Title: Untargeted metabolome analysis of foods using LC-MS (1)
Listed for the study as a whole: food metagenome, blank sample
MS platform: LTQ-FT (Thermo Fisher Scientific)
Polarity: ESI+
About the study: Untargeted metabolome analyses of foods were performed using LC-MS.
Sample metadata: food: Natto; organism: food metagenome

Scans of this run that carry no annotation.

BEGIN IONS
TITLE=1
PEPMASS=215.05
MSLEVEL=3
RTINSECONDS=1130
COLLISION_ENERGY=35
85.9863 100
129.9936 28
187.1795 6
197.9769 2
END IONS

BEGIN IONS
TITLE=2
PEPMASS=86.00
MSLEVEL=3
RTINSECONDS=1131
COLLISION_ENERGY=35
69.0140 100
END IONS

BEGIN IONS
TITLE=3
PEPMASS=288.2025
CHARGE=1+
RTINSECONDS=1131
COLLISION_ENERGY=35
140.0608 3
156.1059 8
157.0244 10
158.0865 6
175.0788 38
228.1861 7
229.1814 16
253.2436 8
254.2337 2
270.3319 28
271.2928 100
END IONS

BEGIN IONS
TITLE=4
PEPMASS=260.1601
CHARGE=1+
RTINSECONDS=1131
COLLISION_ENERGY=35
84.0099 3
129.0073 20
130.0146 8
146.9671 83
171.0161 10
215.0587 2
225.0597 8
226.0952 3
242.1043 26
243.0826 100
250.8550 2
END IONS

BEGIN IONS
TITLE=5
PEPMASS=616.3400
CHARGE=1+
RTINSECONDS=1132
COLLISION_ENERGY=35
211.1965 12
228.1281 3
239.0942 11
256.1415 8
343.2137 3
361.2517 8
440.3553 5
452.4894 2
460.3315 11
469.3809 12
470.3638 5
486.3309 3
487.4325 5
497.3763 15
498.4601 6
501.3559 10
515.4284 43
537.4041 12
554.4357 100
555.4664 3
572.5236 20
580.4813 4
581.4963 8
586.5120 8
597.7138 11
598.4828 69
599.4026 98
600.3513 5
END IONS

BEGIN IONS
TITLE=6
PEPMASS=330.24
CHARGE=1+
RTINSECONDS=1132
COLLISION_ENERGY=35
130.0291 5
153.0683 10
154.0810 8
156.1445 2
181.0369 5
199.1215 11
217.1010 92
241.2925 3
243.1443 84
266.2985 4
284.2383 4
294.2052 4
295.2529 8
312.2422 100
313.2369 7
320.9014 11
END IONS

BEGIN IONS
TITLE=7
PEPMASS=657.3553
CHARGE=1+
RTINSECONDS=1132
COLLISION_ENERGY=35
226.1962 4
244.2285 20
286.0828 2
303.1401 2
315.2100 2
327.2925 9
354.2234 3
355.2527 4
396.1782 5
397.2178 5
414.3203 17
443.2711 100
524.2419 6
542.1107 5
558.4445 2
578.4898 3
621.4915 3
622.5001 3
638.3419 6
639.3886 22
640.4354 16
END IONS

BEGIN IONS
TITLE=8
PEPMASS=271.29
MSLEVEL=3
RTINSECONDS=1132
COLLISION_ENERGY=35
111.9739 3
140.0418 2
156.0802 11
157.9888 14
208.2089 5
210.2691 6
211.2394 3
225.1331 24
228.1472 100
254.2113 35
END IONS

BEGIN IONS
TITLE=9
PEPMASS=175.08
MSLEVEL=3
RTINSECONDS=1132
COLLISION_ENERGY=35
60.0159 15
112.0983 6
113.0372 3
114.3821 5
116.0326 66
129.9735 29
140.1450 2
154.6551 3
157.0081 67
158.0495 100
END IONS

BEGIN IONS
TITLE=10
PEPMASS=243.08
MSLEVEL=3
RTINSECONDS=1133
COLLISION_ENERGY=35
83.9737 17
85.9177 50
97.1132 4
102.1533 4
129.8905 5
196.4012 4
197.0418 15
215.1544 46
225.3260 22
226.1629 100
END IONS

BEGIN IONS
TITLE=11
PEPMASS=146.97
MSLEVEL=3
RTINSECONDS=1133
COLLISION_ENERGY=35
129.9329 100
END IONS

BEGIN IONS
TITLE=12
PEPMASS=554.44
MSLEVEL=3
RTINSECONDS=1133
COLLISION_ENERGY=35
157.0716 2
211.1928 21
228.3816 4
239.0818 20
242.2020 4
251.3770 4
256.2332 8
259.1373 3
299.3149 5
380.3132 2
398.2318 6
423.4542 2
440.3324 4
462.6334 2
467.4296 3
469.3542 2
478.6212 4
480.2095 6
495.0156 4
497.4349 55
524.5293 15
536.3710 16
537.3788 100
END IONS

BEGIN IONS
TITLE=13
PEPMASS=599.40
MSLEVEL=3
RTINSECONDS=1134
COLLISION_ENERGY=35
211.1415 100
239.1763 62
361.4815 8
381.4561 6
441.8587 5
460.5293 14
462.4349 6
468.5956 5
469.2152 10
470.3458 4
479.7698 4
480.4164 12
498.3644 38
500.5969 6
501.6071 8
531.5732 7
536.3097 5
537.4376 91
538.3903 4
539.1492 8
554.7318 20
555.6096 15
569.4125 6
570.5980 4
571.2597 5
580.5580 10
581.4413 66
582.5328 7
END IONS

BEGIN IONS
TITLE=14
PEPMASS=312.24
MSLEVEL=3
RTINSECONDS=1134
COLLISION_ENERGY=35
153.0696 11
154.1099 3
156.9904 10
181.1390 64
197.1324 4
199.1099 5
209.1211 3
223.2109 12
225.1741 60
241.1593 10
248.1100 4
249.2286 14
255.3656 3
266.2734 100
268.2626 4
269.5909 2
276.5379 5
284.3417 28
287.5377 8
294.2293 65
295.2989 38
298.7515 4
END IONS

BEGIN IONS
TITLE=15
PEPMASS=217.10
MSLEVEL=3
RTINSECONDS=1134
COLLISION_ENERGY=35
83.9715 10
130.0518 100
154.0618 4
172.1426 6
199.0224 7
END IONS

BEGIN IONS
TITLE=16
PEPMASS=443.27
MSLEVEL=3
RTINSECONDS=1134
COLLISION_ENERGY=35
128.9949 3
199.9237 2
209.0320 3
226.1241 23
227.2061 4
244.2042 100
297.0568 3
408.4362 8
425.4516 2
426.3583 5
END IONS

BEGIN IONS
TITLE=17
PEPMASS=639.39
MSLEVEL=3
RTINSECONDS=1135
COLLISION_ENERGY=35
227.0184 8
244.3816 10
248.0836 6
280.0828 16
292.2792 9
297.0044 10
298.1422 8
386.6029 16
393.4393 12
396.2462 66
426.4462 8
440.1144 11
442.3322 8
448.5429 14
491.4102 18
495.4175 11
511.5540 11
540.1979 8
541.6009 12
542.4410 16
569.4147 12
577.7885 13
595.2564 17
595.8973 8
598.1968 30
604.1381 14
621.2181 100
622.2274 49
END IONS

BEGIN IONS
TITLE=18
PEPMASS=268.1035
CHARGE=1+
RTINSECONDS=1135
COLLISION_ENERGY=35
135.9318 100
END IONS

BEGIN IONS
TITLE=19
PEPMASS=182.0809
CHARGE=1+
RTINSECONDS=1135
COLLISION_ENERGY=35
135.9749 16
164.9430 100
END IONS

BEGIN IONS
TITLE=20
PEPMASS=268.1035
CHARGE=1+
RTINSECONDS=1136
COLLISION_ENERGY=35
135.9930 78
136.9449 100
251.1194 14
END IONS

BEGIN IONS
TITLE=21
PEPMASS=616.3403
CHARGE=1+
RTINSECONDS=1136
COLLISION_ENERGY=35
211.2064 12
228.1440 5
239.0652 9
256.2823 9
361.3041 12
440.4653 4
442.3196 3
452.3983 3
460.2859 14
467.3987 3
469.4053 8
487.4316 5
488.3621 3
497.4070 19
498.3946 6
501.4474 11
515.3431 29
537.2857 18
554.4108 100
555.4682 4
572.4074 19
580.3973 3
581.4150 6
586.3660 5
597.6630 12
598.4653 70
599.4049 96
600.5190 4
END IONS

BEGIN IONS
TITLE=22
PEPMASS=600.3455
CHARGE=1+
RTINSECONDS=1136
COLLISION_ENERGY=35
211.1213 14
239.1616 11
256.2197 9
345.3123 10
424.4054 4
444.3657 10
453.3725 4
456.4243 2
457.4130 4
464.4465 4
481.3561 18
482.2520 3
499.4036 29
521.3920 14
538.4465 100
539.4339 5
556.3978 17
564.5175 3
565.3950 5
581.3334 8
582.4399 51
583.4039 81
END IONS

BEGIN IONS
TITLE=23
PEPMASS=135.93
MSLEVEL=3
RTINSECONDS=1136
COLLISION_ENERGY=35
118.8159 100
END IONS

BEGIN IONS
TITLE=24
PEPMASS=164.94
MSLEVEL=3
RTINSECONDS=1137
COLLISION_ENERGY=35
118.9756 20
122.9184 21
146.9864 100
END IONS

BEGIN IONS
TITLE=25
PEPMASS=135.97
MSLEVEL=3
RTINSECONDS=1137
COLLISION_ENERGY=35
91.1234 5
119.0148 100
END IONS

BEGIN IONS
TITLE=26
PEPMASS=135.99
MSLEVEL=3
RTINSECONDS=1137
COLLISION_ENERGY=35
87.0996 100
END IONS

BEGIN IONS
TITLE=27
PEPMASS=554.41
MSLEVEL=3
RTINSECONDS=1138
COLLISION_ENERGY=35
196.8152 3
211.1044 12
239.1966 6
241.8345 2
251.2401 4
255.9501 9
299.0878 17
313.3478 4
358.3856 2
371.2828 6
422.3594 7
452.5656 5
469.4839 17
479.5546 2
480.3588 10
497.4415 45
524.3895 4
536.5115 27
537.3837 100
END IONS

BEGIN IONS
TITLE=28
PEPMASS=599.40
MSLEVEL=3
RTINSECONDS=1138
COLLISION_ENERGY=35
197.0398 9
211.1677 58
239.1676 70
283.9775 8
361.2927 10
432.4056 6
442.2247 12
452.6304 6
453.3170 6
460.3635 16
469.4147 22
470.7732 9
480.4466 28
496.8257 6
497.6931 12
498.5444 20
512.4217 14
537.3862 100
545.4633 8
551.3672 6
553.4694 13
554.2985 11
564.2341 16
569.4952 11
571.4868 36
580.3913 8
581.4897 85
582.4977 10
END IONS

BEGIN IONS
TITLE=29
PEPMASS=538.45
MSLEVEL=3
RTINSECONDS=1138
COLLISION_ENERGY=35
211.2153 22
226.1733 2
228.3146 3
239.0699 14
242.9918 5
251.1383 3
256.1348 5
279.1403 3
283.1683 4
382.2977 8
396.4955 2
407.3490 5
424.5706 4
436.5388 2
447.2626 5
453.3074 5
462.0760 2
464.3589 8
479.3032 3
481.3782 47
521.3349 100
522.3631 2
END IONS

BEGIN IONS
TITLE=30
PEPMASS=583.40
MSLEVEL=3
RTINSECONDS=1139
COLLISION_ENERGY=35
168.1549 4
169.1021 4
211.0800 51
228.2791 5
239.1342 79
268.0345 3
322.2750 3
327.1998 7
365.2025 7
407.1049 8
425.5594 4
427.3802 5
444.1840 10
464.2664 17
481.4514 25
482.5356 19
483.3950 4
485.6465 7
499.5097 4
506.5389 4
521.3692 100
522.5225 6
538.5121 16
539.4375 28
560.5324 5
564.7166 21
565.4826 60
566.4120 7
END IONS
